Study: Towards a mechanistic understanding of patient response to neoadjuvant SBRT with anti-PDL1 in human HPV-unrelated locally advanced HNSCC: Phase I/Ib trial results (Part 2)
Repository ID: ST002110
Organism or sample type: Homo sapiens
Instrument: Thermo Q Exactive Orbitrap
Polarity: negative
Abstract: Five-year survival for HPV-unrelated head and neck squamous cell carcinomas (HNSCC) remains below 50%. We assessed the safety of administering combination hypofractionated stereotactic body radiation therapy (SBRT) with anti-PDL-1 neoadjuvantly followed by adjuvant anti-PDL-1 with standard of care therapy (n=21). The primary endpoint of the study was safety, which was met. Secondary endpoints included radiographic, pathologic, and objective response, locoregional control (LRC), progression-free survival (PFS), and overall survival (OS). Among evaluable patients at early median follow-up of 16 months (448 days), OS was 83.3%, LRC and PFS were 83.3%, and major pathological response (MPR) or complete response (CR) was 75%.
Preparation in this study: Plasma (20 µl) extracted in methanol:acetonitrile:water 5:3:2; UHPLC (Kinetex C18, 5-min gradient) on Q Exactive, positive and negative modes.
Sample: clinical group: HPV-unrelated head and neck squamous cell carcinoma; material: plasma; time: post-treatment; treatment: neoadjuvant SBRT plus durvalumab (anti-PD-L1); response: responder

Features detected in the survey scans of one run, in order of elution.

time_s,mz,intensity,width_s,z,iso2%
99,126.934,5.8e3,6,-,-
99,102.063,5.1e3,5,-,-
99,111.038,5.0e3,6,-,-
99,254.101,4.6e3,2,-,-
99,119.945,1.0e4,11,-,-
99,115.989,8.5e3,14,-,-
99,96.027,7.0e3,38,-,-
99,234.923,6.7e3,4,-,-
99,153.091,5.6e3,4,-,-
99,154.086,4.8e3,6,-,-
100,203.092,4.7e3,4,-,-
100,178.942,1.2e4,10,-,-
100,168.951,5.8e3,3,-,-
100,156.029,5.7e3,6,-,-
101,210.925,7.2e3,48,-,-
101,154.025,6.8e3,3,-,-
101,146.960,1.2e5,10,-,-
101,128.958,1.1e5,10,-,-
101,196.842,1.0e5,51,-,-
101,72.008,1.0e5,66,-,-
101,108.019,9.0e4,52,-,-
101,298.807,8.6e4,55,-,-
101,114.018,7.3e4,55,-,-
101,116.034,6.6e4,41,-,-
101,101.034,5.5e4,52,-,-
101,193.910,5.3e4,52,-,-
101,102.018,5.2e4,51,-,-
101,73.039,4.8e4,39,-,-
101,160.976,4.4e4,17,-,-
101,206.861,4.3e4,22,-,-
101,142.974,3.9e4,10,-,-
101,90.018,3.8e4,40,-,-
101,73.015,2.7e4,42,-,-
101,180.972,1.9e4,5,-,-
101,128.045,1.3e4,40,-,-
101,156.040,1.3e4,43,-,-
101,200.836,1.3e4,6,-,-
101,288.778,1.2e4,51,-,-
101,142.995,1.1e4,6,-,-
101,222.955,1.0e4,46,-,-
101,148.948,1.0e4,9,-,-
101,101.974,9.8e3,10,-,-
101,208.939,9.4e3,44,-,-
101,66.016,8.6e3,43,-,-
101,264.836,7.8e3,41,-,-
101,226.965,7.8e3,8,-,-
101,171.001,7.7e3,6,-,-
101,144.040,7.5e3,21,-,-
101,248.960,7.0e3,5,-,-
101,159.040,6.9e3,9,-,-
101,213.149,6.7e3,6,-,-
101,123.008,6.3e3,12,-,-
101,129.974,6.3e3,3,-,-
101,167.056,6.2e3,13,-,-
101,86.006,5.9e3,27,-,-
101,137.939,5.8e3,3,-,-
101,68.994,5.4e3,7,-,-
101,174.066,5.3e3,3,-,-
101,112.026,4.7e3,4,-,-
102,198.839,6.8e4,51,-,-
102,137.034,5.1e4,54,-,-
102,187.009,4.3e4,11,-,-
102,174.991,1.7e4,10,-,-
102,309.823,1.6e4,51,-,-
102,256.959,1.3e4,6,-,-
102,160.953,1.3e4,40,-,-
102,136.931,1.1e4,17,-,-
102,189.974,1.1e4,8,-,-
102,142.025,9.7e3,46,-,-
102,241.217,9.6e3,21,-,-
102,344.998,9.4e3,5,-,-
102,194.923,9.2e3,10,-,-
102,104.010,8.0e3,10,-,-
102,391.021,7.4e3,3,-,-
102,140.070,7.0e3,41,-,-
102,192.964,6.2e3,14,-,-
102,128.009,6.1e3,4,-,-
102,157.011,1.8e4,6,-,-
102,166.923,7.9e3,14,-,-
102,178.948,6.8e3,10,-,-
102,143.034,6.2e3,4,-,-
103,115.919,4.6e4,11,-,-
103,104.952,2.3e4,16,-,-
103,159.978,1.2e4,10,-,-
103,89.034,1.1e4,10,-,-
103,148.918,9.0e3,34,-,-
103,171.019,7.7e3,48,-,-
103,95.024,1.8e5,54,-,-
103,107.024,1.2e5,53,-,-
103,125.034,9.9e4,52,-,-
103,140.045,5.3e4,45,-,-
103,134.046,5.1e4,2,-,-
103,145.061,3.2e4,2,-,-
103,130.086,3.1e4,2,-,-
103,110.023,3.0e4,55,-,-
103,94.028,2.7e4,14,-,-
104,170.118,1.4e5,2,-,-
104,136.050,1.4e5,24,-,-
104,131.070,7.3e4,2,-,-
104,185.081,6.6e4,4,-,-
